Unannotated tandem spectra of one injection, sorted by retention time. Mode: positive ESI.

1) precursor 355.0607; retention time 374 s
strong (>30%): 73.0121 266.9837 268.9641 284.9969 285.9968
medium (5-30%): 91.0252 250.9530 252.9493 267.9832 269.9660 270.9639 286.9901 303.0092 355.0609

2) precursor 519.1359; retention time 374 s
strong (>30%): 149.0209 167.0329 281.0377 299.0491 300.0492
medium (5-30%): 147.0401 225.0241 239.0777 282.0371 301.0468 326.9540 344.9676 359.0190 516.3889

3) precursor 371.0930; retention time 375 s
strong (>30%): 73.0114 266.9844 268.9633 284.9957 299.0489
medium (5-30%): 91.0256 281.0384 283.0178 285.9973 286.9940 300.0500 301.0459 303.0070 368.4142

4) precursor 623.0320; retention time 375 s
strong (>30%): 477.9862 540.0047 558.0154 623.0314
medium (5-30%): 289.9308 331.9436 351.9513 393.9647 413.9695 415.9657 455.9825 457.9790 475.9897 541.0049

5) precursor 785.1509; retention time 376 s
strong (>30%): 785.1473
weak (<5%): 184.0515 194.9837 519.2626 523.4664 767.1348 768.1589

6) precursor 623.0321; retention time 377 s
strong (>30%): 477.9859 540.0043 558.0145 623.0316
medium (5-30%): 269.9219 289.9293 331.9427 351.9492 393.9629 413.9698 415.9671 455.9830 475.9894 541.0065

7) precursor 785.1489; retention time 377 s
strong (>30%): 785.1520
weak (<5%): 73.0118 523.4666 783.1690

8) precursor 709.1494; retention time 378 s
strong (>30%): 709.1498
weak (<5%): 356.0645 359.0142 537.4703 705.5014 707.1713 707.4890

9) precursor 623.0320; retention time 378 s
strong (>30%): 477.9857 540.0038 558.0152 623.0309
medium (5-30%): 269.9228 289.9300 331.9438 351.9507 393.9632 413.9688 415.9656 455.9822 475.9887 541.0048

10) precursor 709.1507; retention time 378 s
strong (>30%): 709.1497
weak (<5%): 184.0519 223.0426 300.0547 355.0564 357.0551 707.1825 707.4642

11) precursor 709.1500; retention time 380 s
strong (>30%): 709.1490
weak (<5%): 123.0130 223.0461 225.0373 299.0486 355.0606 356.0583 357.0581 358.0580 431.0760 537.4847 707.1805

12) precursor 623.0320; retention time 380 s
strong (>30%): 477.9852 540.0035 558.0145 623.0321
medium (5-30%): 289.9317 331.9435 351.9521 393.9632 413.9690 415.9664 455.9820 457.9818 475.9887 541.0060

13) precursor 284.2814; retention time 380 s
strong (>30%): 284.2807
medium (5-30%): 83.0523 88.0436 102.0615 116.0766 130.0960
weak (<5%): 81.0360 97.0316 100.0452 200.1819

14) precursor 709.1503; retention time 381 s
strong (>30%): 709.1501
weak (<5%): 299.0440 355.0593 356.0622 357.0576 359.0154 361.0183 691.1390 692.1323 693.1370 707.1808

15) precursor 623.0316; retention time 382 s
strong (>30%): 477.9846 540.0032 558.0141 623.0327
medium (5-30%): 289.9298 331.9427 351.9493 393.9636 413.9709 415.9659 455.9818 457.9774 475.9887 541.0052

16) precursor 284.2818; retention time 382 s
strong (>30%): 284.2818
medium (5-30%): 83.0510 88.0442 100.0471 102.0610 111.0524 114.0587 116.0757

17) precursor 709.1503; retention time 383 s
strong (>30%): 709.1494
weak (<5%): 138.8792 311.2804 355.0641 357.0594 381.2867 385.2261 693.1335 705.5122 706.5288 707.1846 707.4877

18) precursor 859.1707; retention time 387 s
strong (>30%): 859.1673
weak (<5%): 283.0206 857.1847

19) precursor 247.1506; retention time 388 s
strong (>30%): 124.0594
medium (5-30%): 83.0267 98.0285 107.0298 120.0533 125.0630 148.0630
weak (<5%): 70.0264 137.0436 154.0480 155.0520 165.0904 172.0896 189.0911

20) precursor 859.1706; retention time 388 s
strong (>30%): 859.1694
weak (<5%): 858.1934

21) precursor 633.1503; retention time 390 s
strong (>30%): 633.1499
weak (<5%): 223.0465 225.0274 227.0219 284.9964 286.9940 299.0490 300.0503 301.0486 355.0609 356.0609 357.0580 358.0590 361.0167

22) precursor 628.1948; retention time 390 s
strong (>30%): 223.0458 284.9961 299.0497 355.0598 356.0612
medium (5-30%): 224.0453 225.0257 266.9848 281.0378 285.9974 300.0503 357.0583 359.0185 371.0909

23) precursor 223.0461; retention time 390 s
strong (>30%): 190.9803 207.0133 208.9928
medium (5-30%): 151.0001 169.0118 191.9803 192.9787 196.9564 208.0145 209.9927 210.9891
weak (<5%): 73.0124 189.0000 194.9751

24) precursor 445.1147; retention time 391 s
strong (>30%): 147.0402 149.0206 167.0318 225.0262 341.0071 359.0182 360.0186
medium (5-30%): 73.0125 207.0136 226.0260 299.0497 324.9751 342.9872 361.0156

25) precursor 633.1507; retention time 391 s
strong (>30%): 633.1500
weak (<5%): 223.0460 224.0468 225.0281 284.9960 285.9964 286.9950 299.0497 300.0501 301.0478 355.0607 356.0606 357.0583 361.0172

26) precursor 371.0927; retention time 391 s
strong (>30%): 266.9842 268.9649 284.9959 299.0489
medium (5-30%): 73.0123 149.0209 167.0340 267.9847 281.0369 283.0172 285.9971 286.9937 300.0497 303.0071

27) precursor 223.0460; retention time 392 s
strong (>30%): 190.9807 207.0128 208.9926
medium (5-30%): 150.9997 169.0125 191.9825 192.9774 196.9555 208.0146 209.9932 210.9894
weak (<5%): 73.0121 194.9769 214.9677

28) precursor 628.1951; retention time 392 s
strong (>30%): 223.0459 225.0257 284.9967 299.0496 355.0604 356.0613
medium (5-30%): 224.0466 266.9848 281.0373 285.9974 300.0502 357.0584 359.0188 371.0925

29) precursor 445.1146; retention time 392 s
strong (>30%): 73.0119 149.0202 167.0326 225.0255 341.0071 359.0187 360.0190
medium (5-30%): 147.0404 299.0487 324.9752 342.0075 342.9886 343.9868 361.0165

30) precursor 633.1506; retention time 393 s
strong (>30%): 633.1503
medium (5-30%): 357.0579
weak (<5%): 223.0459 225.0328 284.9971 285.9970 286.9943 299.0499 300.0503 301.0475 355.0604 356.0612 358.0583 361.0176

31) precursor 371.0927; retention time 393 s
strong (>30%): 266.9846 268.9644 284.9966 299.0489
medium (5-30%): 73.0122 91.0257 149.0200 167.0330 267.9851 281.0373 283.0180 285.9960 286.9942 300.0500

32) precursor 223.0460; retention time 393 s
strong (>30%): 190.9807 207.0132 208.9929
medium (5-30%): 151.0004 169.0118 191.9819 192.9781 196.9557 208.0138 209.9933 210.9903
weak (<5%): 73.0123 189.0007 214.9673

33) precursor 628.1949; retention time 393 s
strong (>30%): 223.0459 225.0260 284.9963 299.0494 355.0604 356.0610
medium (5-30%): 224.0468 266.9838 281.0375 285.9967 300.0505 357.0584 359.0189 371.0916

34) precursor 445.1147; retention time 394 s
strong (>30%): 149.0201 167.0326 225.0249 341.0069 359.0188
medium (5-30%): 73.0123 147.0410 207.0130 226.0263 324.9756 342.0077 342.9889 360.0202 361.0179

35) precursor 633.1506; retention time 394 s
strong (>30%): 633.1497
medium (5-30%): 357.0589
weak (<5%): 223.0454 224.0469 225.0287 284.9966 286.9948 299.0498 300.0493 301.0475 355.0602 356.0610 358.0583 361.0166

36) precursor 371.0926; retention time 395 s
strong (>30%): 266.9848 268.9639 284.9961 299.0493
medium (5-30%): 73.0123 167.0323 267.9852 269.9655 281.0373 283.0172 285.9971 286.9946 300.0495 303.0071

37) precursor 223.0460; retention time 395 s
strong (>30%): 190.9806 207.0132 208.9926
medium (5-30%): 150.9999 169.0124 191.9805 192.9777 208.0139 209.9927 210.9900
weak (<5%): 73.0123 132.9870 189.0006 196.9558

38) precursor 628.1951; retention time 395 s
strong (>30%): 223.0459 225.0261 284.9966 299.0496 355.0606 356.0612
medium (5-30%): 224.0471 266.9847 281.0376 285.9971 300.0503 357.0583 359.0196 371.0923

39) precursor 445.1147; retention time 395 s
strong (>30%): 73.0123 149.0203 167.0327 225.0250 341.0070 359.0185
medium (5-30%): 147.0401 207.0134 226.0261 299.0491 324.9751 342.9884 360.0193 361.0164

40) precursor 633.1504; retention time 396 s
strong (>30%): 633.1499
medium (5-30%): 357.0584
weak (<5%): 223.0455 225.0272 225.0419 284.9965 285.9974 286.9939 299.0501 300.0501 301.0475 355.0615 356.0612 361.0162

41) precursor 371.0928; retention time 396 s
strong (>30%): 266.9843 268.9648 284.9966 299.0495
medium (5-30%): 73.0122 149.0215 167.0325 267.9851 269.9659 281.0376 283.0174 285.9967 286.9937 300.0502

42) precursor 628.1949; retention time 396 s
strong (>30%): 223.0461 225.0254 284.9966 299.0490 355.0603 356.0609
medium (5-30%): 224.0466 266.9845 281.0372 285.9965 300.0503 357.0580 359.0189 371.0934

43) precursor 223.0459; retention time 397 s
strong (>30%): 190.9803 207.0132 208.9927
medium (5-30%): 73.0115 132.9879 150.9991 169.0122 189.0003 191.9793 192.9808 196.9554 209.9931 210.9906
weak (<5%): 194.9768

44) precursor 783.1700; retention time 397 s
strong (>30%): 783.1703
weak (<5%): 223.0480 225.0277 282.0382 299.0514 300.0487 301.0496 355.0589 356.0626 357.0565 360.0219 431.0808 523.4764 781.1687

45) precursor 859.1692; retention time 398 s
strong (>30%): 859.1685
weak (<5%): 223.0463 355.0670 633.1514 634.1552 857.1949

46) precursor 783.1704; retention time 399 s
strong (>30%): 783.1703
weak (<5%): 223.0457 224.0454 225.0226 299.0490 300.0516 355.0679 356.0614 357.0567 431.0785 523.4685 781.1886

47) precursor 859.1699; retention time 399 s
strong (>30%): 859.1701
weak (<5%): 283.0049 359.0222 534.9663 634.1524 857.1399

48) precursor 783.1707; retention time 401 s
strong (>30%): 783.1705
weak (<5%): 223.0443 225.0347 299.0490 301.0515 355.0596 356.0619 357.0587 358.0577 523.4731 781.2030 781.4897

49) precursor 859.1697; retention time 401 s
strong (>30%): 859.1691
weak (<5%): 281.0329 299.0535 355.0583 356.0681 359.0133 857.1705

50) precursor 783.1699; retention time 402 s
strong (>30%): 783.1698
weak (<5%): 286.9948 299.0530 300.0495 301.0439 355.0593 356.0645 357.0613 359.0271 523.4675 766.1532 781.2004 781.3859 781.4249

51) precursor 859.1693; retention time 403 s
strong (>30%): 859.1709
medium (5-30%): 857.1935
weak (<5%): 175.0147 299.0497 359.0171 857.5913

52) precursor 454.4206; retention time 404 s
strong (>30%): 138.1020 166.0989 184.1122 270.3005
medium (5-30%): 85.0681 121.0738 139.1066 167.1029 185.1165 268.2839 271.3053 408.4122 409.4115 436.4068

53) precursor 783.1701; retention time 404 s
strong (>30%): 783.1702
medium (5-30%): 781.2017
weak (<5%): 223.0453 355.0623 393.2897 413.2529 523.4612 781.4832 781.5321

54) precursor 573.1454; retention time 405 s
strong (>30%): 573.1453
weak (<5%): 149.0249 223.0460 226.0293 237.0628 239.0600 284.9964 299.0462 301.0482 357.0566 571.2485 571.3040 571.4172 571.4636

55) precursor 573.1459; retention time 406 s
strong (>30%): 573.1442
medium (5-30%): 237.0624 299.0488
weak (<5%): 223.0452 238.0649 239.0631 283.0372 285.9998 286.9941 300.0490 301.0445 357.0652 571.4125 571.4773

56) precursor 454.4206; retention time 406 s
strong (>30%): 138.1015 166.0992 184.1122 270.3012
medium (5-30%): 93.0385 121.0729 139.1051 185.1150 268.2861 269.2890 271.3073 408.4135 409.4140 436.4115

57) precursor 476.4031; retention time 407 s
strong (>30%): 476.4031
medium (5-30%): 184.8668 251.0315 307.0958 363.1619 473.3998
weak (<5%): 123.0127 191.0493 308.1021 473.3305 474.2806

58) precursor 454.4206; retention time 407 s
strong (>30%): 138.1016 166.0991 184.1135 270.3014
medium (5-30%): 85.0676 121.0734 139.1035 184.8670 268.2870 269.2895 271.3038 408.4116 409.4187 436.4035

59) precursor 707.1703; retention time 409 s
strong (>30%): 707.1707
weak (<5%): 223.0459 284.9980 299.0511 300.0499 301.0478 355.0600 356.0610 357.0591 358.0612 359.0222 360.0248 361.0173 373.0905

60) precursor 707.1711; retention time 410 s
strong (>30%): 707.1705
weak (<5%): 223.0462 225.0287 284.9968 299.0493 300.0503 301.0480 355.0602 356.0622 357.0580 359.0194 360.0201 361.0165 431.0808

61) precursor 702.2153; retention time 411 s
strong (>30%): 223.0461 284.9965 299.0495 355.0606 356.0616 359.0194
medium (5-30%): 225.0258 281.0373 300.0509 341.0076 357.0580 360.0203 371.0922 429.0819

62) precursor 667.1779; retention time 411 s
strong (>30%): 359.0190 360.0195
medium (5-30%): 149.0205 167.0327 221.0669 225.0254 239.0782 284.9962 299.0493 341.0077 342.0090 355.0602 361.0172 429.0822

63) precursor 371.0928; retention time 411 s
strong (>30%): 266.9848 284.9953 299.0487
medium (5-30%): 73.0118 167.0318 267.9810 268.9664 281.0363 283.0168 285.9984 286.9962 300.0529 368.4154 369.4216

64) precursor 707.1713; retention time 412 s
strong (>30%): 707.1710
weak (<5%): 223.0461 224.0467 284.9961 286.9942 299.0504 300.0506 301.0470 355.0608 356.0606 357.0590 359.0191 360.0195 361.0167

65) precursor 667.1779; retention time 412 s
strong (>30%): 341.0074 359.0193 360.0196
medium (5-30%): 149.0204 167.0327 221.0666 225.0252 239.0785 284.9966 299.0501 342.0087 355.0605 361.0177 429.0823

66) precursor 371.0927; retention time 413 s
strong (>30%): 266.9833 268.9639 284.9962 299.0496
medium (5-30%): 73.0130 149.0199 267.9845 281.0367 283.0173 285.9956 286.9940 300.0474 303.0091 368.4149

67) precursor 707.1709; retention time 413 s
strong (>30%): 707.1707
medium (5-30%): 357.0587
weak (<5%): 223.0459 225.0289 284.9966 299.0491 300.0500 301.0474 355.0602 356.0616 358.0600 359.0194 360.0200 361.0176

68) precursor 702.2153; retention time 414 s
strong (>30%): 223.0459 284.9964 299.0494 355.0604 356.0613 359.0192
medium (5-30%): 225.0262 281.0375 300.0498 341.0073 357.0581 360.0197 371.0924 429.0826

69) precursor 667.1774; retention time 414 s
strong (>30%): 225.0254 341.0077 359.0191 360.0197
medium (5-30%): 73.0121 149.0204 167.0326 239.0783 284.9960 299.0495 342.0079 355.0604 361.0178 429.0822

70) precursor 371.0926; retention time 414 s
strong (>30%): 73.0121 266.9840 268.9653 284.9957 299.0489
medium (5-30%): 167.0332 270.9611 281.0367 283.0188 285.9967 286.9938 300.0494 303.0072 368.4184

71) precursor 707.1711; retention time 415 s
strong (>30%): 707.1707
weak (<5%): 223.0456 284.9965 286.9948 299.0497 300.0496 301.0472 355.0606 356.0608 357.0586 358.0583 359.0189 360.0193 361.0169

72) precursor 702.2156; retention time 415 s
strong (>30%): 223.0458 284.9966 299.0493 355.0602 356.0610 359.0190
medium (5-30%): 225.0261 281.0375 300.0497 341.0077 357.0586 360.0198 371.0920 429.0821

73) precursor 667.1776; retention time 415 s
strong (>30%): 225.0253 341.0076 359.0189 360.0194
medium (5-30%): 73.0120 149.0202 167.0327 221.0665 239.0783 284.9963 299.0486 355.0604 361.0171 429.0821

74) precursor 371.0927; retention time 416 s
strong (>30%): 266.9846 268.9651 284.9970 299.0489
medium (5-30%): 73.0125 91.0252 149.0188 225.0258 281.0377 283.0186 285.9970 286.9944 300.0498 368.4165

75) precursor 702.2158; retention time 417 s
strong (>30%): 223.0460 284.9967 299.0494 355.0607 356.0611 359.0192
medium (5-30%): 225.0260 281.0372 300.0501 341.0081 357.0588 360.0197 371.0924 429.0828

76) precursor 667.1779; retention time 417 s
strong (>30%): 341.0072 359.0190 360.0197
medium (5-30%): 73.0120 149.0202 167.0326 225.0251 239.0783 283.2492 284.9968 299.0489 355.0603 361.0179 429.0808

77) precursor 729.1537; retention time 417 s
strong (>30%): 467.0978 541.1172 685.4393 686.4409
medium (5-30%): 194.9833 210.9999 239.0748 285.0284 355.0639 468.0990 469.0981 542.1207 543.1163 687.4446

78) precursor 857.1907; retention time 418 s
strong (>30%): 857.1903
weak (<5%): 223.0469 299.0512 300.0514 355.0640 356.0585 357.0606 359.0179 361.0169 431.0825 707.1646 708.1682 854.4745 855.2018

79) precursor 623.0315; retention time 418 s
strong (>30%): 477.9847 540.0038 558.0158 623.0321
medium (5-30%): 289.9301 331.9449 351.9511 393.9631 413.9703 415.9665 455.9825 457.9797 475.9888 541.0054

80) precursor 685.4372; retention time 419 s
strong (>30%): 685.4367
medium (5-30%): 223.0460 284.9963 299.0500 355.0619 356.0624 359.0213
weak (<5%): 149.0213 167.0339 225.0258 341.0057 357.0566 360.0218 429.0813

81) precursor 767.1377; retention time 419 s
strong (>30%): 767.1390
medium (5-30%): 707.1680 708.1679 709.1718
weak (<5%): 80.9149 102.0983 355.0651 356.0575 416.0330 476.9962 710.1731 763.5403 765.1529 765.4171

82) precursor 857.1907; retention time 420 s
strong (>30%): 857.1904
weak (<5%): 223.0452 224.0472 299.0482 301.0460 355.0608 356.0620 357.0576 359.0192 371.0900 429.0802 853.4861 855.2244

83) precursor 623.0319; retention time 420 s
strong (>30%): 477.9840 540.0050 558.0136 623.0305
medium (5-30%): 289.9303 331.9427 351.9511 393.9637 413.9738 415.9659 455.9823 457.9795 475.9876 541.0075

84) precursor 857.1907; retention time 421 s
strong (>30%): 857.1902
weak (<5%): 299.0539 300.0550 301.0484 355.0606 356.0608 357.0591 361.0195 373.0941 430.0806 431.0849 853.4588 854.4928 855.2229

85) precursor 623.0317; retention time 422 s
strong (>30%): 477.9847 540.0035 558.0146 623.0311
medium (5-30%): 289.9295 331.9438 351.9530 353.9456 393.9634 413.9695 415.9643 455.9826 475.9885 541.0051

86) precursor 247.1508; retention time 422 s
strong (>30%): 124.0596
medium (5-30%): 107.0310 148.0623 165.0913
weak (<5%): 83.0278 125.0630

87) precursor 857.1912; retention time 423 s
strong (>30%): 857.1913
medium (5-30%): 855.2269
weak (<5%): 223.0436 224.0496 226.9319 299.0505 355.0568 356.0620 357.0614 358.0612 359.0246 360.0226 853.4640 855.4970

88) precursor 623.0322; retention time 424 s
strong (>30%): 477.9843 540.0037 558.0146 623.0314
medium (5-30%): 289.9302 331.9426 351.9504 393.9635 413.9695 415.9655 455.9817 457.9772 475.9879 541.0042

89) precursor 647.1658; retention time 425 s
strong (>30%): 647.1638
medium (5-30%): 237.0639 239.0627 355.0614 357.0586
weak (<5%): 223.0456 284.9966 299.0519 301.0466 356.0599 358.0618 361.0123 645.4928 645.5467

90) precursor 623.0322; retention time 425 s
strong (>30%): 477.9843 540.0034 558.0153 623.0311
medium (5-30%): 289.9307 331.9422 351.9507 393.9624 413.9707 415.9651 455.9826 457.9796 475.9879 541.0065

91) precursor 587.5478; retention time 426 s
strong (>30%): 587.5483
medium (5-30%): 585.4368
weak (<5%): 90.9432 209.9273 519.2555 558.0157 585.3521

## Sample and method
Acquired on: impact HD
Preparation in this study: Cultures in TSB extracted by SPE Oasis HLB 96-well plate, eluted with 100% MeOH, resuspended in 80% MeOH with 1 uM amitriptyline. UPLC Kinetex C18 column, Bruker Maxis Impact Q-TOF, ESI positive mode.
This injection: run type: pooled QC
Data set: Human Skin Microbiome Isolates
